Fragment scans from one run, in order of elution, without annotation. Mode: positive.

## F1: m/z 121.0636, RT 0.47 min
strong (>30%): 50.010 51.017 74.006
medium (5-30%): 52.020 61.993 62.009 63.014 65.033 75.017 79.027

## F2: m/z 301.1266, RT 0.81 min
strong (>30%): 51.023 56.962 77.036 78.040 91.051 93.057
medium (5-30%): 53.037 65.039 118.061 119.060

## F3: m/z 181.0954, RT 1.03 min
strong (>30%): 50.011 51.017 52.025 63.016 70.057 75.013 77.030
medium (5-30%): 62.008 65.031 70.020

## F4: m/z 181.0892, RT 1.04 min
strong (>30%): 51.017 52.024 63.015 65.032 77.029
medium (5-30%): 50.008 52.996 53.033 78.035 89.030

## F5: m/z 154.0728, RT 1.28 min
strong (>30%): 54.017 55.917 63.007 70.044
medium (5-30%): 51.006 55.995 68.029 127.016

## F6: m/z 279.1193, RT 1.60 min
strong (>30%): 55.055 66.046 74.958 79.054 81.068 92.049 168.077 191.074
medium (5-30%): 169.078 192.072

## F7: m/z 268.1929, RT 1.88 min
strong (>30%): 77.038 80.051 91.055 115.052 128.059 129.068 130.067 166.065 167.071 168.078

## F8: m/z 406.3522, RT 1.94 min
strong (>30%): 57.063 58.062 70.058
medium (5-30%): 54.036 56.044 59.064 71.060 72.072 86.085 148.100

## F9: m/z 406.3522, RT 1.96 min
strong (>30%): 57.063 70.057
medium (5-30%): 55.047 56.045 58.058 68.041 102.080
weak (<5%): 72.036 84.069 89.070

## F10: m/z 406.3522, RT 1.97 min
strong (>30%): 57.063 70.057
medium (5-30%): 55.047 58.065 71.077 72.071 88.067 89.074 102.079 166.136

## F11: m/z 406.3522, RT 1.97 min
strong (>30%): 57.064 58.058 70.058
medium (5-30%): 53.033 55.050 56.044 56.051 86.086 102.079 393.319

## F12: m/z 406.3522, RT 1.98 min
strong (>30%): 57.063 70.057
medium (5-30%): 58.056 58.065 84.069 88.064 102.080 114.079 336.005
weak (<5%): 155.056

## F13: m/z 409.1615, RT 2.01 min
strong (>30%): 65.048 139.075
medium (5-30%): 55.944 81.087 121.016 128.093
weak (<5%): 120.074

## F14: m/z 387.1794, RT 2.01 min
strong (>30%): 79.069 103.073 105.089
medium (5-30%): 51.031 77.053 78.056 106.093
weak (<5%): 65.052 91.072 119.073

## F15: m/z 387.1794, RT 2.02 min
strong (>30%): 77.030 79.045 105.059
medium (5-30%): 78.032 91.043 103.046 106.063
weak (<5%): 51.016 80.050 104.044

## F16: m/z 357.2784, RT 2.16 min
strong (>30%): 55.031 67.026 79.021 81.036 91.016 93.031 105.026
medium (5-30%): 77.008 95.044 121.051

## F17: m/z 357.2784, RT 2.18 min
strong (>30%): 55.032 67.027 79.023 81.037 91.017 93.033 105.027
medium (5-30%): 69.042 77.008 95.047

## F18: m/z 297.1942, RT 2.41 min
strong (>30%): 65.038 80.048 93.055
medium (5-30%): 66.041 92.049 94.061 107.059 108.065 167.068 169.078

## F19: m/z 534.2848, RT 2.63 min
strong (>30%): 105.069
medium (5-30%): 69.034 79.056 85.028 93.069 103.053 106.073 119.048
weak (<5%): 55.054 83.049

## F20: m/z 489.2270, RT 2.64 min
strong (>30%): 105.059
medium (5-30%): 77.030 79.046 106.062
weak (<5%): 69.028 91.045 93.060 103.042 119.035

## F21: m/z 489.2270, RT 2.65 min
strong (>30%): 105.070
medium (5-30%): 77.038 79.054 103.054 106.072
weak (<5%): 69.034 91.054 119.048

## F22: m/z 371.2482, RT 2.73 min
strong (>30%): 339.186 340.188
medium (5-30%): 157.088 184.111 325.167
weak (<5%): 156.077 158.097 182.095 198.127 341.191

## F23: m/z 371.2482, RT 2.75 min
strong (>30%): 339.186 340.188
medium (5-30%): 157.088 182.096 184.112 185.114 325.170 341.192
weak (<5%): 158.095 198.125

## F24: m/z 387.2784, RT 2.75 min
strong (>30%): 198.126 340.190 341.196
medium (5-30%): 88.020 157.086 158.092 184.111 199.135 313.160 355.214

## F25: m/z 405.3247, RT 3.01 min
strong (>30%): 143.058 204.078 205.089 206.093 207.087 208.101 220.095 221.105
medium (5-30%): 209.102 219.089

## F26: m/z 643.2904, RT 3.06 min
strong (>30%): 57.079 83.062 174.164 280.095 331.262
medium (5-30%): 88.032 204.203 320.284 448.315 532.401

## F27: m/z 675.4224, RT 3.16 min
strong (>30%): 55.052 57.068 59.049 85.032 105.066 107.081 174.129 248.140 410.189 488.303

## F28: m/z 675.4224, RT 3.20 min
strong (>30%): 99.042 111.043 121.064 123.042 132.077 174.127 278.179
medium (5-30%): 107.080 214.153 456.172

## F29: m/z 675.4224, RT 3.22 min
strong (>30%): 174.126
medium (5-30%): 83.046 92.057 106.060 117.068 121.067 185.111 299.149 366.217 584.392

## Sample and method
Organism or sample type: Antarctic bacteria
Instrument: Agilent QTOF
Medium: CGA
Title: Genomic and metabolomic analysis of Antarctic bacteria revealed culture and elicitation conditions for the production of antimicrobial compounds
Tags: Metabolome, Antarctic, Bacteria
Accession: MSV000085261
